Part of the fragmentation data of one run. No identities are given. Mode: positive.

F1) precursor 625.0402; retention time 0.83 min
289.945, 3
291.942, 2
331.955, 3
351.958, 2
393.969, 5
413.976, 5
415.972, 4
455.988, 5
475.992, 4
477.988, 10
478.986, 2
540.005, 20
541.010, 5
558.020, 7
559.017, 2
622.029, 100
623.031, 44

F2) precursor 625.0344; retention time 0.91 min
289.945, 3
291.942, 2
331.952, 2
351.960, 4
393.972, 7
413.978, 2
415.974, 3
455.988, 3
475.992, 5
477.990, 9
478.993, 3
540.005, 15
541.006, 4
558.016, 6
622.029, 100
623.031, 33

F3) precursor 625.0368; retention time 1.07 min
331.955, 3
351.959, 2
391.974, 2
393.971, 5
413.976, 4
415.973, 4
455.987, 4
475.994, 5
477.989, 8
478.986, 2
540.006, 17
541.009, 4
558.016, 8
559.016, 2
622.028, 100
623.031, 34

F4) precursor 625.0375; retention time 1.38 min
245.934, 2
289.945, 2
331.953, 3
351.960, 3
393.972, 5
413.976, 4
415.973, 3
455.989, 5
475.996, 4
477.989, 10
540.006, 17
541.009, 4
558.018, 5
622.028, 100
623.031, 37

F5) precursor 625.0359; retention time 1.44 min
269.937, 2
331.953, 2
349.966, 2
393.971, 3
413.977, 4
415.975, 4
455.985, 5
457.983, 3
475.994, 5
477.988, 6
540.004, 14
541.011, 3
558.016, 4
622.029, 100
623.031, 36

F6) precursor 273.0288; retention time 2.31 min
92.051, 39
93.056, 6
108.044, 100
109.047, 17
110.063, 7
116.023, 7
128.985, 6
140.991, 8
149.048, 7
156.014, 25
157.013, 6
158.013, 13
166.981, 7
177.094, 7
191.066, 7
209.069, 10
253.171, 7
260.151, 7

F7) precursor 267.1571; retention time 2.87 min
91.060, 10
129.072, 17
144.057, 23
147.083, 11
157.067, 25
159.083, 19
171.086, 11
177.052, 10
187.077, 18
189.049, 16
201.057, 17
203.069, 24
204.076, 21
221.082, 11
231.101, 13
249.143, 21
250.143, 16
267.157, 100

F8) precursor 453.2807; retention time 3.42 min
107.092, 7
124.089, 8
131.052, 7
159.077, 7
163.108, 7
223.132, 7
257.079, 7
317.163, 7
317.202, 7
334.838, 7
335.158, 9
371.079, 7
393.221, 8
407.239, 8
435.262, 13
451.235, 15
451.267, 34
453.281, 100

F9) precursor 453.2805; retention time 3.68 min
109.069, 8
125.024, 8
175.099, 8
187.092, 7
226.088, 7
239.095, 7
295.155, 8
299.041, 7
312.063, 9
336.136, 8
393.219, 12
407.030, 8
433.255, 14
434.248, 8
435.271, 25
451.226, 33
451.267, 64
453.282, 100

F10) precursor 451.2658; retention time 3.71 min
123.044, 10
123.082, 9
125.098, 13
206.090, 9
220.044, 8
234.080, 8
235.099, 8
249.120, 8
257.073, 8
259.163, 8
269.144, 9
277.146, 12
305.133, 9
405.218, 13
432.267, 9
449.248, 31
449.288, 10
451.264, 100

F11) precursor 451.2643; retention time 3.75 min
93.071, 9
98.106, 9
135.079, 8
147.121, 9
149.101, 8
153.089, 8
184.101, 10
185.131, 8
191.094, 11
203.111, 9
287.079, 8
307.192, 10
335.188, 11
407.211, 9
433.255, 22
434.259, 8
449.250, 24
451.266, 100

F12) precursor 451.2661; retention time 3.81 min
137.062, 10
181.100, 10
193.053, 9
195.068, 10
227.130, 11
241.057, 10
249.113, 13
251.125, 12
251.165, 14
256.153, 10
285.113, 18
305.087, 10
323.200, 10
393.230, 14
433.219, 14
433.256, 13
449.250, 34
451.266, 100

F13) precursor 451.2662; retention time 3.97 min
95.090, 9
123.084, 11
140.115, 9
143.091, 9
151.114, 10
177.017, 12
187.125, 12
199.115, 14
261.105, 12
333.171, 15
335.184, 21
336.182, 15
353.710, 10
393.222, 14
433.223, 13
449.193, 11
449.253, 24
451.266, 100

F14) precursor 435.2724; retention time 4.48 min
109.065, 5
110.099, 5
111.087, 6
123.046, 5
123.077, 6
135.077, 7
145.070, 5
151.080, 6
163.121, 7
172.058, 8
183.102, 6
209.132, 5
238.015, 6
267.110, 6
321.901, 7
433.191, 6
433.253, 22
435.269, 100

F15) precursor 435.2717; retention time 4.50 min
96.087, 6
101.059, 6
137.021, 7
147.119, 7
165.093, 9
167.066, 7
207.135, 6
240.140, 7
245.145, 10
260.145, 7
287.160, 6
319.191, 9
337.175, 6
375.213, 6
389.243, 7
418.263, 11
433.236, 13
435.271, 100

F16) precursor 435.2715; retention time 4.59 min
97.101, 16
105.037, 7
131.083, 7
142.019, 7
171.102, 7
174.133, 8
175.106, 8
190.093, 8
196.092, 7
212.147, 7
227.131, 13
228.127, 12
245.138, 13
319.184, 12
391.209, 9
417.250, 8
433.252, 13
435.269, 100

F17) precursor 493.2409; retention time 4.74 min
100.114, 9
123.086, 9
127.113, 10
136.097, 9
149.095, 8
192.102, 8
203.060, 8
217.109, 9
249.108, 10
249.144, 12
257.151, 8
293.170, 8
305.129, 11
465.234, 14
475.244, 9
491.285, 12
491.346, 10
493.240, 100

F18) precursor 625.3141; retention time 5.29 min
227.127, 3
331.953, 5
351.961, 3
393.973, 4
413.979, 4
415.973, 4
437.218, 4
455.987, 5
456.992, 3
475.995, 9
477.990, 6
540.008, 12
541.009, 7
558.015, 7
559.026, 3
622.029, 100
623.033, 31
625.321, 10

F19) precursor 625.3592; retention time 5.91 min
227.131, 3
289.942, 3
331.958, 4
393.971, 5
413.976, 5
415.969, 4
455.986, 6
456.985, 4
475.990, 4
477.987, 5
540.005, 16
541.012, 6
558.015, 5
559.020, 4
622.028, 100
623.032, 37
623.338, 3
625.352, 7

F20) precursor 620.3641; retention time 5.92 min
125.991, 8
287.945, 9
289.945, 9
290.922, 7
329.959, 7
331.952, 15
349.966, 8
351.959, 16
393.970, 14
395.966, 10
413.978, 10
415.971, 20
455.987, 29
475.992, 18
477.989, 35
540.007, 100
541.007, 7
558.017, 35

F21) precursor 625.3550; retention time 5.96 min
125.994, 2
191.962, 2
229.925, 3
333.144, 4
351.962, 4
373.966, 2
393.973, 7
413.974, 3
455.993, 3
475.992, 6
476.992, 4
477.991, 6
540.006, 14
541.008, 3
558.016, 3
622.028, 100
623.032, 28
623.379, 3

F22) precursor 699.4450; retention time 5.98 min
167.112, 14
175.107, 10
179.071, 12
209.120, 9
213.100, 8
275.208, 9
311.183, 10
355.156, 10
355.221, 11
371.160, 10
373.169, 8
455.322, 9
599.103, 9
605.425, 10
679.443, 9
697.349, 12
697.429, 24
699.442, 100

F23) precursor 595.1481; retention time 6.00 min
149.024, 49
150.027, 6
193.050, 29
194.055, 7
219.064, 3
385.093, 11
386.097, 2
411.110, 4
517.374, 2
533.105, 6
577.133, 100
578.137, 36
579.142, 9
580.146, 3

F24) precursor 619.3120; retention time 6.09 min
287.947, 9
290.929, 9
329.958, 8
351.956, 10
352.941, 9
393.970, 16
413.975, 13
414.962, 10
415.973, 13
455.987, 19
475.995, 24
477.990, 44
478.039, 8
540.007, 100
541.008, 14
558.019, 22
617.367, 7
619.305, 28

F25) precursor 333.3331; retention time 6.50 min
91.031, 3
91.055, 59
91.080, 2
92.060, 8
105.031, 3
109.100, 3
119.072, 2
119.092, 3
131.054, 3
169.140, 4
225.009, 3
233.152, 3
240.267, 100
241.269, 20
242.276, 5
247.112, 2
333.334, 11

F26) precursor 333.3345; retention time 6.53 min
57.061, 3
91.056, 94
92.059, 10
93.070, 3
109.105, 3
117.014, 4
131.098, 4
139.073, 4
149.066, 5
240.269, 100
241.271, 13
242.276, 3
331.203, 3
333.333, 16

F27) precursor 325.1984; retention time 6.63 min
91.058, 13
107.053, 32
120.093, 13
136.053, 15
137.051, 14
184.206, 12
186.221, 100
187.224, 30
195.103, 14
225.119, 17
241.206, 15
265.183, 13
268.312, 15
325.198, 26

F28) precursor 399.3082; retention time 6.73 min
81.073, 2
108.969, 2
121.102, 4
123.117, 4
135.119, 5
147.126, 2
151.142, 3
175.149, 2
207.064, 2
238.116, 3
253.108, 2
283.258, 3
296.292, 3
309.278, 63
309.327, 2
310.231, 2
310.283, 23
399.307, 100

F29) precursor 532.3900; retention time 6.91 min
81.073, 8
153.133, 9
173.123, 10
233.117, 15
245.139, 11
259.099, 8
263.092, 8
270.145, 8
279.171, 10
293.213, 9
337.174, 9
349.223, 8
381.229, 8
391.181, 8
403.263, 8
455.267, 9
530.367, 9
532.391, 100

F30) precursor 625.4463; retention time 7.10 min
123.119, 4
135.113, 4
199.148, 4
209.077, 4
279.201, 4
393.973, 4
413.969, 4
415.965, 4
438.341, 5
455.985, 5
475.996, 4
477.987, 5
478.990, 5
540.005, 14
558.016, 6
622.029, 100
623.031, 30
623.422, 4

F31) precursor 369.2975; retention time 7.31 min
92.069, 3
126.134, 2
141.059, 3
229.086, 3
311.296, 2
324.326, 33
325.332, 6
326.335, 2
367.772, 3
369.297, 100

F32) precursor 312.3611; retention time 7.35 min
67.056, 6
94.044, 6
99.077, 6
105.035, 9
121.103, 6
127.108, 6
135.045, 31
146.079, 15
150.071, 6
161.044, 5
161.097, 40
162.100, 11
164.076, 5
200.994, 6
203.105, 6
204.106, 6
229.192, 5
312.363, 100

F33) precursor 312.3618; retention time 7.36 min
105.070, 6
116.120, 4
126.136, 5
135.044, 35
136.045, 7
146.084, 8
151.111, 5
161.096, 42
162.101, 5
177.055, 7
204.106, 5
213.038, 4
255.098, 4
312.362, 100

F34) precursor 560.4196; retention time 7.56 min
108.090, 5
141.074, 4
197.125, 4
233.111, 5
261.115, 6
261.141, 5
265.131, 5
281.048, 6
300.068, 6
301.215, 16
302.217, 6
313.278, 8
321.259, 5
358.066, 5
401.114, 5
407.175, 4
529.374, 5
560.421, 100

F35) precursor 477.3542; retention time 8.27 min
95.087, 5
97.065, 7
147.121, 12
159.117, 10
184.893, 7
187.149, 6
189.108, 7
193.083, 7
197.125, 7
217.024, 7
243.143, 10
249.072, 7
293.117, 8
305.123, 7
311.307, 7
477.354, 100

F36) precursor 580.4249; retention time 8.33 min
115.094, 44
115.113, 51
117.092, 100
161.100, 40
173.154, 59
183.099, 39
212.211, 41
231.193, 57
255.231, 52
304.170, 40
321.166, 51
389.254, 45
390.272, 44
445.316, 43
487.336, 46
577.407, 89
578.401, 41
580.420, 60

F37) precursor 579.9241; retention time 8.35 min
87.046, 26
115.110, 31
117.093, 67
123.042, 36
173.154, 100
174.159, 26
182.895, 40
197.117, 33
283.259, 33
290.735, 30
369.254, 41
371.238, 29
447.300, 29
505.269, 26
505.325, 29
561.408, 40
577.404, 36
578.406, 64

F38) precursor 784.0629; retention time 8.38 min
115.078, 51
117.092, 85
133.084, 48
175.135, 92
184.074, 41
233.175, 100
273.180, 60
313.197, 42
331.211, 51
389.255, 53
445.281, 50
447.295, 54
448.301, 40
487.321, 46
505.335, 50
564.399, 36
677.449, 36
781.533, 48

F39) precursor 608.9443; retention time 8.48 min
115.114, 68
121.106, 46
137.095, 61
157.101, 41
173.153, 100
175.132, 44
255.231, 87
281.255, 79
283.264, 93
299.072, 43
299.162, 56
309.281, 56
311.221, 50
311.297, 75
322.174, 59
340.308, 47
606.430, 61
607.084, 44

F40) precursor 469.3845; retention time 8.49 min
99.045, 7
147.027, 7
165.126, 6
205.080, 6
209.078, 7
270.243, 4
321.127, 8
335.166, 7
337.149, 5
381.386, 6
382.331, 6
383.383, 6
451.409, 7
469.387, 100

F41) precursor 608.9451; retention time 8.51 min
115.110, 37
117.094, 83
167.112, 36
173.154, 85
174.159, 31
206.036, 28
233.176, 26
241.178, 28
255.230, 29
275.134, 35
283.262, 100
284.279, 42
311.218, 28
311.296, 32
322.166, 67
323.167, 34
411.381, 29
606.426, 28

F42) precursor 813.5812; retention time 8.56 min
87.046, 62
115.076, 45
117.091, 88
157.122, 41
175.135, 81
233.178, 88
313.202, 66
371.247, 37
389.250, 61
447.292, 73
505.333, 57
563.371, 47
621.415, 82
737.503, 54
810.374, 91
810.882, 86
811.371, 100
811.877, 69

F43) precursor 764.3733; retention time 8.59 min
89.062, 52
119.054, 26
133.086, 91
147.047, 52
163.081, 67
164.075, 24
167.054, 89
177.113, 38
207.105, 100
223.065, 28
224.063, 24
239.094, 26
251.128, 25
293.164, 27
299.057, 29
307.154, 24
761.525, 36
762.519, 35

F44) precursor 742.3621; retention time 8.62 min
89.060, 59
119.051, 61
133.085, 84
145.073, 48
147.049, 100
163.079, 37
169.043, 32
177.114, 33
189.094, 37
189.115, 40
207.103, 75
227.124, 42
239.094, 66
283.180, 36
299.064, 34
323.149, 34
416.285, 39
740.514, 35

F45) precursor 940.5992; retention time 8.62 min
163.080, 12
195.138, 10
205.143, 9
274.282, 9
307.155, 12
368.422, 18
472.251, 9
504.481, 10
521.371, 16
522.600, 16
529.267, 9
551.384, 10
559.510, 15
583.260, 13
603.528, 9
615.420, 10
895.591, 10
940.597, 100

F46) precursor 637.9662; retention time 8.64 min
115.111, 12
117.092, 23
123.083, 8
151.087, 8
173.155, 47
174.099, 8
225.076, 10
283.263, 100
284.268, 31
293.171, 14
309.281, 70
310.284, 24
311.292, 29
312.304, 13
369.259, 23
563.391, 9
635.447, 10
636.455, 9

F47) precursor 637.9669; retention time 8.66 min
115.113, 17
117.093, 27
173.155, 50
175.133, 14
231.202, 12
233.172, 11
255.151, 10
283.263, 100
284.265, 16
291.194, 12
309.280, 87
310.283, 30
311.292, 23
369.260, 14
371.235, 16
429.280, 11
635.387, 11
635.449, 25

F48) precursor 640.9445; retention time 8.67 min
115.114, 9
173.153, 9
209.081, 5
227.089, 5
231.193, 7
233.177, 5
283.265, 11
284.270, 9
309.279, 7
311.295, 5
312.295, 5
319.195, 5
369.263, 9
388.275, 5
445.309, 5
447.302, 5
638.612, 6
640.946, 100

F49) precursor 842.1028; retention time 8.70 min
99.083, 39
115.077, 29
117.093, 91
175.134, 100
197.117, 34
233.174, 83
291.214, 38
313.202, 34
389.254, 64
429.272, 31
447.294, 61
505.335, 51
506.337, 30
563.375, 64
621.408, 48
679.456, 72
680.447, 30
737.498, 33

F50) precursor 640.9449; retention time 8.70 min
115.111, 7
123.117, 8
173.155, 16
175.157, 7
185.134, 8
211.095, 7
283.262, 16
284.268, 7
310.282, 9
311.216, 9
311.285, 9
347.220, 7
427.297, 8
445.312, 8
485.346, 7
637.364, 7
639.384, 7
640.947, 100

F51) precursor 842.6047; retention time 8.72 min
115.077, 27
117.092, 64
175.133, 81
215.165, 29
233.175, 100
313.201, 35
331.217, 31
389.249, 57
447.289, 52
487.321, 29
505.336, 58
563.378, 51
621.416, 34
622.424, 31
679.460, 46
680.466, 52
737.503, 32
795.537, 41

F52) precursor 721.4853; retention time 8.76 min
95.087, 9
96.089, 6
117.092, 9
239.128, 13
251.124, 10
363.210, 7
463.242, 7
465.247, 12
466.257, 6
493.344, 11
505.346, 12
505.393, 8
506.342, 9
533.376, 10
534.389, 7
718.489, 11
719.505, 14
721.486, 100

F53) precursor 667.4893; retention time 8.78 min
95.084, 33
109.101, 27
115.111, 60
117.092, 24
121.103, 23
173.152, 79
232.201, 23
239.153, 21
283.263, 67
309.278, 100
310.283, 36
311.293, 97
312.296, 59
369.262, 22
389.258, 22
411.360, 32
469.363, 22
665.492, 29

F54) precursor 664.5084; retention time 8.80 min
115.113, 32
117.092, 27
173.155, 25
174.154, 15
175.135, 10
199.171, 10
231.195, 13
233.172, 14
283.264, 20
309.279, 100
310.283, 36
311.219, 13
311.294, 48
312.301, 12
347.277, 9
661.466, 22
662.466, 14
662.603, 20

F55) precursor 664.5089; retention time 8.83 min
115.113, 21
116.115, 12
117.092, 44
173.154, 96
175.134, 18
231.199, 16
233.174, 17
283.261, 17
291.216, 15
309.280, 100
310.283, 23
311.292, 53
349.258, 13
369.264, 14
387.271, 16
429.281, 16
661.461, 35
662.466, 33

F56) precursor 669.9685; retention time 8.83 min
109.103, 4
115.115, 5
173.154, 20
174.157, 11
231.194, 7
239.240, 4
309.282, 6
369.263, 8
370.266, 4
371.237, 7
401.230, 6
417.228, 6
427.301, 4
429.281, 5
485.347, 4
505.338, 6
563.377, 6
669.966, 100

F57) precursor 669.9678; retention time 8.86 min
115.111, 6
171.140, 8
173.155, 11
283.264, 7
309.280, 5
311.160, 6
312.224, 6
369.260, 6
385.203, 6
413.269, 8
417.222, 8
429.281, 6
447.294, 5
455.369, 5
487.322, 6
614.496, 6
667.796, 7
669.965, 100

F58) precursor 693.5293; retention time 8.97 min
99.083, 17
115.112, 73
117.092, 25
149.135, 17
173.153, 100
185.134, 19
231.197, 30
233.174, 31
291.215, 19
309.281, 72
311.293, 19
371.247, 16
377.228, 17
427.299, 18
429.282, 25
659.473, 16
690.496, 21
691.475, 38

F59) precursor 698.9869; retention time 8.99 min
115.113, 4
173.156, 14
174.157, 3
231.197, 7
232.200, 4
233.175, 3
289.238, 2
311.219, 3
371.241, 4
415.214, 3
417.224, 7
427.301, 6
429.282, 3
487.319, 4
501.925, 2
543.385, 3
563.375, 2
698.985, 100

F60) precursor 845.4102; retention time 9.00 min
89.061, 26
115.079, 19
119.053, 35
133.087, 100
145.067, 26
147.049, 46
163.078, 40
167.058, 20
177.113, 30
189.094, 14
207.105, 58
239.093, 19
251.129, 30
269.138, 15
355.068, 17
356.068, 14
418.995, 17
843.555, 47

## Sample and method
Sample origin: Homo sapiens
MS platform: maXis
Clinical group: transplant recipients, chronic illness
Time: clinic visit
Side: Right
Extract: methanol 100%
Treatment: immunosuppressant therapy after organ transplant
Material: hand skin swab
Method: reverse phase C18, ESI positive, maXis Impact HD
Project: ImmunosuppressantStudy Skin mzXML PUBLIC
